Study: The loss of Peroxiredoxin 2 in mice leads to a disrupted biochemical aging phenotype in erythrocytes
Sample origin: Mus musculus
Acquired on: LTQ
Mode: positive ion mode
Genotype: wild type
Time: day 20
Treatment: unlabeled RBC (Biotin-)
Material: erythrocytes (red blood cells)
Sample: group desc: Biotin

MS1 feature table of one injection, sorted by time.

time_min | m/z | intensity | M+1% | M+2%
1.01 | 484.3 | 3.6e4 | 30 | -
1.02 | 121.1 | 1.8e4 | - | -
1.02 | 411.1 | 1.5e4 | - | -
1.02 | 244.1 | 9.8e3 | - | -
1.03 | 130.1 | 4.6e4 | - | -
1.03 | 526.9 | 1.9e4 | - | -
1.04 | 428.0 | 2.9e4 | - | -
1.05 | 407.1 | 2.3e4 | - | -
1.06 | 329.2 | 6.9e3 | - | -
1.07 | 292.1 | 6.7e3 | - | -
1.08 | 196.0 | 1.4e4 | - | -
1.08 | 357.0 | 1.3e4 | - | -
1.08 | 410.7 | 8.4e3 | - | -
1.09 | 563.7 | 5.2e4 | 44 | 13
1.09 | 192.1 | 2.3e4 | - | -
1.09 | 356.3 | 1.7e4 | - | -
1.09 | 535.2 | 1.5e4 | 39 | -
1.09 | 243.1 | 1.1e4 | - | -
1.09 | 320.1 | 9.7e3 | - | -
1.09 | 318.0 | 8.1e3 | - | -
1.09 | 229.9 | 3.9e4 | - | -
1.09 | 256.2 | 2.1e4 | - | -
1.09 | 275.9 | 2.0e4 | - | -
1.09 | 208.0 | 1.6e4 | - | -
1.09 | 158.2 | 1.5e4 | - | -
1.09 | 179.1 | 1.1e4 | - | -
1.09 | 385.9 | 1.0e4 | - | -
1.09 | 481.8 | 8.8e3 | - | -
1.10 | 226.1 | 1.2e4 | - | -
1.10 | 370.3 | 1.1e4 | - | -
1.10 | 562.9 | 8.3e3 | - | -
1.10 | 257.2 | 7.7e3 | - | -
1.10 | 241.1 | 7.1e3 | - | -
1.11 | 279.9 | 2.6e4 | 32 | 13
1.11 | 221.9 | 2.4e4 | - | -
1.11 | 234.0 | 2.2e4 | - | -
1.11 | 323.5 | 1.5e4 | - | -
1.11 | 221.1 | 1.2e4 | - | -
1.11 | 278.0 | 9.4e3 | - | -
1.11 | 236.0 | 8.4e3 | - | -
